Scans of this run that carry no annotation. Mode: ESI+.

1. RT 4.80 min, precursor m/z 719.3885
ProductMz	Int.
607.355	27
494.269	30
466.271	16
287.178	19
286.174	100
187.144	16
169.097	59
141.102	35
120.080	17
110.071	16

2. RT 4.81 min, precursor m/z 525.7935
ProductMz	Int.
316.148	31
244.124	38
233.166	32
209.097	28
201.121	40
189.122	44
187.106	45
173.126	100
129.102	100
120.080	39

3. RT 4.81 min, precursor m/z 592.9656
ProductMz	Int.
472.332	21
435.249	21
260.083	25
224.159	25
213.088	24
191.119	30
143.117	23
129.103	30
120.082	100
110.071	68

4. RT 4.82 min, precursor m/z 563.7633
ProductMz	Int.
400.159	25
283.140	21
237.124	100
235.118	46
215.140	21
209.104	64
181.106	26
136.075	22
120.082	26
110.072	58

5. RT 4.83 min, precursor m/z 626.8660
ProductMz	Int.
283.138	37
266.156	21
237.127	20
216.143	19
215.139	100
212.100	26
159.077	22
136.076	24
129.102	28
110.072	27

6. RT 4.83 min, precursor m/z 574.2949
ProductMz	Int.
260.083	15
251.139	13
230.085	12
209.103	31
207.112	19
181.106	18
129.104	22
121.086	13
120.080	100
110.072	33

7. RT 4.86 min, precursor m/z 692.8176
ProductMz	Int.
433.205	34
401.202	43
346.138	29
284.127	48
277.115	30
249.119	41
235.104	28
213.086	62
185.092	35
120.081	100

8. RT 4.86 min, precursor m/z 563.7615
ProductMz	Int.
238.121	44
237.123	100
235.115	43
215.140	45
209.103	99
207.117	42
136.077	39
129.104	47
120.081	64
110.071	58

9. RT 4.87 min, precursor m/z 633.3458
ProductMz	Int.
343.163	72
231.168	56
215.138	56
212.102	63
209.101	52
203.065	54
184.105	55
169.097	66
120.080	60
110.073	100

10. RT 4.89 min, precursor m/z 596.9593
ProductMz	Int.
216.141	22
208.118	20
207.112	100
187.142	17
187.106	19
171.111	20
139.084	19
130.067	18
129.103	22
120.082	50

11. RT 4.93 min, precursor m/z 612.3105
ProductMz	Int.
523.282	8
260.087	20
251.152	10
237.123	9
221.126	10
129.103	20
121.085	11
120.081	100
110.072	16
101.073	14

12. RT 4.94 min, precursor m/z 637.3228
ProductMz	Int.
637.323	39
513.243	5
512.236	18
470.266	6
469.254	17
346.181	6
345.175	30
344.172	100
343.164	34
227.173	7

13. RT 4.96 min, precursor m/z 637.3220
ProductMz	Int.
637.325	27
512.239	9
470.258	5
469.258	17
345.175	19
344.172	100
343.164	37
271.142	5
227.178	10
199.177	7

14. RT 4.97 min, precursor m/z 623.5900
ProductMz	Int.
622.028	100
558.015	5
540.005	14
477.986	7

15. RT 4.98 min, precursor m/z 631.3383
ProductMz	Int.
350.218	60
251.148	22
237.135	100
229.118	27
214.118	44
183.111	25
166.059	44
159.091	62
129.101	49
110.072	38

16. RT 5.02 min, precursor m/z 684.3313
ProductMz	Int.
669.270	72
538.225	61
440.688	39
217.155	49
212.103	54
209.103	59
187.103	46
183.115	46
146.119	100
110.074	54

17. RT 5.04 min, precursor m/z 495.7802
ProductMz	Int.
475.361	87
251.150	39
237.133	86
220.108	42
186.123	51
170.061	43
166.060	60
159.091	100
129.103	76
110.072	51

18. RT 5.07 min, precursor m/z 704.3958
ProductMz	Int.
704.396	100
563.318	22
391.189	26
316.149	23
244.129	36
233.161	60
226.119	28
173.127	27
129.103	59
120.080	25

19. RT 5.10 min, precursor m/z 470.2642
ProductMz	Int.
470.264	58
346.183	27
345.180	100
344.175	4
303.171	6
272.149	5
180.100	6
173.129	4
166.086	12
126.092	9

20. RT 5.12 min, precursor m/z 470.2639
ProductMz	Int.
470.263	53
346.182	21
345.180	100
344.170	7
181.107	7
180.101	6
178.087	7
166.085	14
149.084	5
129.100	7

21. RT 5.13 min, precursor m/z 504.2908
ProductMz	Int.
391.197	29
244.128	23
233.149	23
226.122	24
201.124	39
174.133	19
173.127	100
129.104	37
120.080	29
110.074	26

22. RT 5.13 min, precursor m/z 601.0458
ProductMz	Int.
475.226	18
371.168	26
235.113	22
233.165	36
207.113	35
197.097	23
185.091	17
173.127	20
120.081	100
110.071	52

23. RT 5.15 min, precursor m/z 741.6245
ProductMz	Int.
226.114	14
217.082	15
215.138	23
188.146	19
187.142	100
187.106	15
186.123	17
185.089	14
120.082	16
110.071	27

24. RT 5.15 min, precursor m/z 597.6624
ProductMz	Int.
543.792	35
244.128	69
226.120	34
213.157	50
185.164	100
173.128	63
169.093	35
129.102	88
120.080	72
110.071	34

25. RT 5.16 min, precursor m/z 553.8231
ProductMz	Int.
334.154	19
298.141	19
229.157	23
209.136	22
201.122	26
173.126	100
165.102	19
164.123	18
145.022	18
120.078	41

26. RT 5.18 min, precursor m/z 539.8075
ProductMz	Int.
261.157	17
244.127	36
226.119	22
201.121	23
187.106	17
173.127	100
159.112	25
129.103	41
120.082	21
118.088	26

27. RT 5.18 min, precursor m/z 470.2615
ProductMz	Int.
470.262	33
346.184	23
345.177	100
300.182	13
285.161	19
271.138	17
201.124	13
166.086	29
129.103	15
110.069	13

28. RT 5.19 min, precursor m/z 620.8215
ProductMz	Int.
558.019	31
539.998	100
477.985	46
455.987	22
415.969	22
393.970	25
352.939	20
284.140	21
217.119	24
120.081	21

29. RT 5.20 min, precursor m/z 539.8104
ProductMz	Int.
244.129	47
233.165	24
226.117	22
209.092	22
201.124	26
173.127	100
159.112	27
129.103	43
120.081	20
118.087	23

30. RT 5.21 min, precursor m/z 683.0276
ProductMz	Int.
270.180	35
260.089	16
237.123	22
213.159	50
209.104	14
186.166	18
185.164	100
171.113	30
129.102	25
120.082	46

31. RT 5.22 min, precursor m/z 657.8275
ProductMz	Int.
610.371	30
237.130	39
235.112	23
233.166	30
223.154	27
217.116	31
207.110	33
185.168	28
120.082	100
110.073	43

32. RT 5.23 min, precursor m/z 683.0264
ProductMz	Int.
270.181	24
251.148	13
237.124	16
213.159	51
191.116	13
185.163	100
171.112	23
129.102	37
120.081	85
110.071	22

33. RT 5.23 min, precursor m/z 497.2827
ProductMz	Int.
373.183	22
261.159	23
226.116	27
219.135	29
201.124	33
186.128	22
173.129	100
159.112	26
132.103	53
129.102	49

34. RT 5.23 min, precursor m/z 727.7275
ProductMz	Int.
349.146	16
330.159	21
313.111	16
231.168	20
231.131	15
230.079	19
215.139	20
187.144	100
120.078	18
103.053	14

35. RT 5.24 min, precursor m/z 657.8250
ProductMz	Int.
313.220	17
260.084	17
218.117	21
217.118	100
213.160	26
185.163	51
171.110	36
129.102	24
120.081	76
110.073	23

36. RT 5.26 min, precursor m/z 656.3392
ProductMz	Int.
227.176	10
227.111	10
218.119	17
217.117	100
199.181	10
185.166	19
157.132	16
129.102	19
121.084	12
120.081	32

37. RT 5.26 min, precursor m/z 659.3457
ProductMz	Int.
237.127	11
227.113	17
217.117	100
207.119	12
199.178	23
185.163	32
166.084	12
129.101	14
120.081	33
110.070	15

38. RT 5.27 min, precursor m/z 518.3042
ProductMz	Int.
395.235	24
245.125	25
233.140	21
209.098	22
201.123	38
181.053	25
173.127	100
171.120	27
140.067	29
129.102	58

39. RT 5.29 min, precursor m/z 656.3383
ProductMz	Int.
335.190	33
238.119	24
227.170	23
218.120	30
217.117	100
213.159	26
199.174	26
157.134	30
136.075	28
120.080	62

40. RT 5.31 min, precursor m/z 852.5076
ProductMz	Int.
852.508	100
665.390	2
598.690	2
593.323	2
568.142	2
562.295	2
504.131	2
451.755	2
219.141	2
110.075	2

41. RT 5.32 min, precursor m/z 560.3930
ProductMz	Int.
560.393	100
285.141	28
275.132	25
199.108	35
173.129	36
166.061	26
144.076	29
129.104	36
120.083	44
110.070	32

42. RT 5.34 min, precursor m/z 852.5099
ProductMz	Int.
852.509	100
780.731	6
670.272	5
593.341	5
583.444	5
440.062	5
293.136	5
167.117	6
120.079	6
101.073	5

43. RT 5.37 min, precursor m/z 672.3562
ProductMz	Int.
491.256	32
256.142	37
199.143	78
186.125	45
181.099	29
171.149	67
159.093	56
136.077	100
129.102	30
125.071	29

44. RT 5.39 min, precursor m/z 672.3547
ProductMz	Int.
303.200	29
298.142	19
284.141	27
246.179	23
199.146	36
186.124	58
171.149	30
159.093	100
136.075	40
129.102	44

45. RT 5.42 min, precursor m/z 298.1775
ProductMz	Int.
285.158	100
273.159	26
272.149	35
213.137	49
212.128	38
180.099	38
178.086	38
166.087	69
152.071	31
126.092	43

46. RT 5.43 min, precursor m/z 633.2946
ProductMz	Int.
633.295	68
595.342	25
526.227	25
509.223	50
508.210	92
485.246	30
401.138	100
383.122	57
129.102	76
120.080	41

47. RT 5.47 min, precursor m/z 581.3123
ProductMz	Int.
322.187	63
210.105	19
209.103	100
192.077	27
181.108	24
169.097	33
166.061	21
141.103	20
120.081	77
110.072	40

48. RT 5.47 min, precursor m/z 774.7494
ProductMz	Int.
323.189	14
322.184	40
298.138	13
210.106	20
209.103	100
181.108	13
169.096	14
166.063	18
129.104	14
120.083	15

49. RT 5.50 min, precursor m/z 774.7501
ProductMz	Int.
322.184	59
298.136	30
210.106	30
209.103	100
205.114	33
192.076	26
181.104	51
173.127	30
141.100	41
129.101	33

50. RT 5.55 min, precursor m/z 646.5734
ProductMz	Int.
446.263	41
436.230	32
266.125	37
248.158	43
209.102	37
207.112	26
136.076	51
129.102	27
120.081	100
110.072	39

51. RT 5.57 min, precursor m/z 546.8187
ProductMz	Int.
244.128	36
201.122	38
187.107	51
181.099	43
180.103	45
173.130	100
147.043	31
132.104	41
129.103	56
120.083	33

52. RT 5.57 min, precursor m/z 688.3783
ProductMz	Int.
418.213	27
417.718	42
322.186	25
256.145	32
244.096	35
173.127	27
159.074	30
137.076	32
136.075	100
115.051	39

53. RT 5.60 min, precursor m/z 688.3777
ProductMz	Int.
688.372	33
418.220	41
417.715	100
345.183	36
288.130	35
284.145	31
235.135	30
185.077	31
136.076	93
120.083	34

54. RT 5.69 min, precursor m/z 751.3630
ProductMz	Int.
320.139	25
215.140	25
212.144	35
181.104	30
180.102	57
169.135	26
159.078	35
136.075	100
129.103	35
120.083	34

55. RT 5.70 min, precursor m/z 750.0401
ProductMz	Int.
444.216	18
306.180	19
248.157	18
230.154	17
180.101	100
171.114	20
159.079	12
136.076	32
129.104	39
120.080	16

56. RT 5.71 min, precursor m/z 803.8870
ProductMz	Int.
673.316	69
672.831	43
284.136	34
263.141	24
256.146	29
235.142	43
166.089	46
137.081	27
136.075	100
120.081	49

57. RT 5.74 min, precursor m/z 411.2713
ProductMz	Int.
411.273	100
359.234	11
351.253	9
331.210	10
288.148	13
287.140	15
281.213	10
245.127	17
183.114	10
114.066	9

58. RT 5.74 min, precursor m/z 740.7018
ProductMz	Int.
258.109	48
248.161	41
230.113	36
187.071	39
171.115	31
147.113	32
136.074	100
130.089	29
120.081	29
102.055	45

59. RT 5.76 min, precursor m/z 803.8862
ProductMz	Int.
673.320	64
672.828	58
284.136	43
263.137	31
256.143	63
235.143	82
159.093	32
136.076	100
125.072	30
120.084	41

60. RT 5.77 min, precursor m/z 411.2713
ProductMz	Int.
411.270	100
351.253	20
340.221	13
305.150	16
287.135	25
263.091	14
245.131	13
178.121	13
152.077	13
133.058	14

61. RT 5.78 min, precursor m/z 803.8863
ProductMz	Int.
673.326	45
672.820	45
284.141	35
258.109	33
253.113	33
236.150	42
235.144	69
159.092	39
136.077	100
120.081	36

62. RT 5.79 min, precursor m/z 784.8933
ProductMz	Int.
574.982	14
265.114	15
258.107	15
218.123	14
217.118	100
213.165	15
187.103	18
180.100	23
129.103	20
120.082	21

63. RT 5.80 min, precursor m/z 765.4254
ProductMz	Int.
302.149	100
237.124	24
209.105	34
201.124	23
181.108	32
171.111	28
136.082	22
129.101	38
120.082	55
110.074	55

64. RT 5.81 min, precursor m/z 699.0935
ProductMz	Int.
329.139	39
253.130	40
199.108	26
159.078	62
156.075	34
137.081	25
136.077	100
121.084	27
120.082	96
110.072	39

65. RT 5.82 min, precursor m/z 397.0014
ProductMz	Int.
272.120	33
222.024	19
221.024	17
220.028	41
207.046	18
206.031	17
204.032	100
169.060	43
168.062	17
107.087	21

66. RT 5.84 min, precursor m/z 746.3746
ProductMz	Int.
746.375	100
729.375	11
728.358	12
593.335	12
455.196	13
454.196	38
410.212	12
276.173	14
275.174	36
150.091	14

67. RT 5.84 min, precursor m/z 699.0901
ProductMz	Int.
428.245	32
266.096	24
253.132	41
187.072	26
156.075	43
141.067	29
136.075	100
129.102	35
120.081	76
110.074	39

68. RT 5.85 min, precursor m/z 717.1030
ProductMz	Int.
265.117	35
258.109	100
253.127	87
235.118	44
187.070	50
156.076	65
136.076	96
129.067	51
120.081	96
102.054	42

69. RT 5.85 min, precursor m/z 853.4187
ProductMz	Int.
754.361	54
672.818	59
362.202	52
253.117	34
228.132	37
199.144	100
171.148	95
166.086	37
136.076	92
120.082	46

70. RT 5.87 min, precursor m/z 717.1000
ProductMz	Int.
258.110	55
253.128	65
235.121	40
201.087	27
187.070	37
156.077	45
136.074	100
120.081	58
110.072	32
102.057	33

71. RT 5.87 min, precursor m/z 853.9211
ProductMz	Int.
673.323	21
672.818	43
256.143	25
253.117	37
200.147	27
199.145	64
171.149	100
166.088	23
136.076	93
120.081	58

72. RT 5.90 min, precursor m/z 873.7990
ProductMz	Int.
835.436	18
458.185	17
347.182	16
329.142	19
295.091	21
280.107	16
214.117	45
187.130	16
186.123	100
141.103	25

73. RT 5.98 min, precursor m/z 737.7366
ProductMz	Int.
292.129	26
258.105	33
207.127	20
187.073	37
180.105	28
136.075	100
129.065	36
120.082	68
110.074	30
102.058	39

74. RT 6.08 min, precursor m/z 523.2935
ProductMz	Int.
391.191	60
282.163	36
261.163	33
244.127	93
234.085	36
209.092	36
201.122	59
173.128	100
129.104	97
120.081	34

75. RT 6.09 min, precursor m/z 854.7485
ProductMz	Int.
407.162	22
401.201	65
304.147	24
284.124	66
213.086	60
199.144	71
189.120	22
185.093	38
171.147	100
136.076	46

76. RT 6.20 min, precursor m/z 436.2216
ProductMz	Int.
318.784	7
318.155	9
230.070	9
207.111	8
173.127	10
166.088	11
145.108	7
145.048	11
144.044	100
141.105	7

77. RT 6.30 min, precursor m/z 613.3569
ProductMz	Int.
468.231	11
343.167	14
305.184	17
303.161	12
294.056	12
181.107	28
180.102	100
150.092	11
112.131	9
102.105	9

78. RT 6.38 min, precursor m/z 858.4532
ProductMz	Int.
673.333	27
484.289	23
483.846	22
483.788	33
253.121	32
244.089	34
166.089	53
159.093	31
136.076	100
125.071	27

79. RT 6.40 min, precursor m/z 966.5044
ProductMz	Int.
588.380	21
489.293	22
426.315	17
425.314	28
376.225	17
362.209	18
326.244	89
227.176	100
199.179	23
199.142	22

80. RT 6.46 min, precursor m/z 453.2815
ProductMz	Int.
453.281	100
451.265	22
393.257	23
391.085	11
366.160	12
351.256	11
323.226	17
237.979	11
198.996	11
147.043	16

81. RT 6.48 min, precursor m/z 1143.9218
ProductMz	Int.
589.279	8
402.204	19
401.201	100
337.184	9
314.131	8
302.137	10
285.125	11
284.125	21
213.087	15
136.075	8

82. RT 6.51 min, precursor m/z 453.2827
ProductMz	Int.
453.282	100
451.270	6
412.108	4
394.259	7
393.257	10
375.247	7
352.253	5
351.246	19
341.236	5
261.132	6

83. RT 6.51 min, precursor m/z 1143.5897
ProductMz	Int.
553.260	7
502.250	20
402.208	21
401.202	100
383.195	10
302.134	7
284.125	30
256.135	6
213.086	32
185.091	9

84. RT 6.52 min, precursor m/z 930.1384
ProductMz	Int.
425.317	25
402.206	27
401.203	100
383.194	28
326.243	71
314.138	24
284.125	40
227.176	74
213.087	62
199.178	23

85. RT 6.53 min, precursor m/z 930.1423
ProductMz	Int.
402.204	20
401.202	100
326.242	38
312.226	16
284.126	33
228.180	20
227.175	55
213.087	41
199.182	18
136.075	23

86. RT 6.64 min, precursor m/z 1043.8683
ProductMz	Int.
811.983	23
712.895	29
673.335	23
458.189	60
344.144	27
329.149	23
253.121	38
214.116	50
197.092	26
186.122	100

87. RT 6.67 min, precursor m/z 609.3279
ProductMz	Int.
485.249	38
484.243	100
468.250	20
343.169	23
331.164	33
317.150	29
293.186	15
168.103	16
166.085	16
150.089	18

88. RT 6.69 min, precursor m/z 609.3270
ProductMz	Int.
485.242	43
484.243	100
343.167	27
331.167	29
317.150	54
275.173	33
194.082	27
169.105	32
168.101	40
150.094	39

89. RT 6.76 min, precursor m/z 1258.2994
ProductMz	Int.
503.252	12
502.251	24
402.204	41
401.202	100
383.192	12
314.132	13
284.122	51
245.083	12
213.086	34
187.070	11

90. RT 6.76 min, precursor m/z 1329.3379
ProductMz	Int.
1329.321	12
589.282	13
503.259	10
502.249	24
458.190	10
402.204	19
401.203	100
284.125	27
214.119	17
213.088	33

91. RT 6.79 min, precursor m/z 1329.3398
ProductMz	Int.
502.249	28
458.187	13
402.204	27
401.202	100
383.196	13
284.127	24
214.119	12
213.086	25
186.124	13
185.092	15

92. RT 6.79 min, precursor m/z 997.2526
ProductMz	Int.
589.290	17
553.255	26
458.176	17
451.264	18
402.212	26
401.201	100
284.125	58
237.137	34
213.088	48
186.122	54

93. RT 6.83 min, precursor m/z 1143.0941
ProductMz	Int.
502.251	23
402.207	30
401.203	100
383.184	13
284.124	44
213.088	26
199.115	14
186.121	19
185.092	17
129.104	19

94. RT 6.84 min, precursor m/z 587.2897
ProductMz	Int.
587.287	75
585.269	28
464.227	15
343.136	18
301.150	18
300.138	27
299.139	100
298.125	21
297.121	37
244.128	14

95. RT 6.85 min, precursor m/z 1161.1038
ProductMz	Int.
502.251	21
402.205	19
401.203	100
383.197	9
284.126	25
213.087	29
186.123	13
185.092	14
159.091	23
129.102	9

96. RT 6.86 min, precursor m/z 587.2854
ProductMz	Int.
587.286	52
585.272	18
409.144	10
404.200	10
300.139	19
299.138	100
298.123	10
297.126	10
255.151	12
129.103	13

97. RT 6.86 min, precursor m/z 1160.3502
ProductMz	Int.
502.250	20
402.205	23
401.202	100
372.201	9
284.126	24
213.087	24
185.092	9
159.091	18
136.078	15
129.103	9

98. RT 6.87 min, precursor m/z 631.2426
ProductMz	Int.
631.252	9
346.145	27
345.213	13
345.143	100
344.694	9
337.197	11
269.086	16
240.109	11
227.079	16
79.908	9

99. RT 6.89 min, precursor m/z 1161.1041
ProductMz	Int.
502.249	19
402.207	37
401.202	100
385.176	12
302.136	14
284.124	39
213.088	30
199.104	19
185.092	21
159.091	25

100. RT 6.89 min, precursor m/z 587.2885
ProductMz	Int.
587.286	39
585.261	25
420.292	13
320.073	14
299.137	100
297.122	17
271.146	14
224.163	14
194.116	21
159.117	19

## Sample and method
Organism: Homo sapiens
Instrument: maXis
Study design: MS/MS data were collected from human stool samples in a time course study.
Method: maXis instrument, MS/MS
Material: stool
Study: Human Stool Study from Human Stool
Keywords: Human, Time Course, Stool
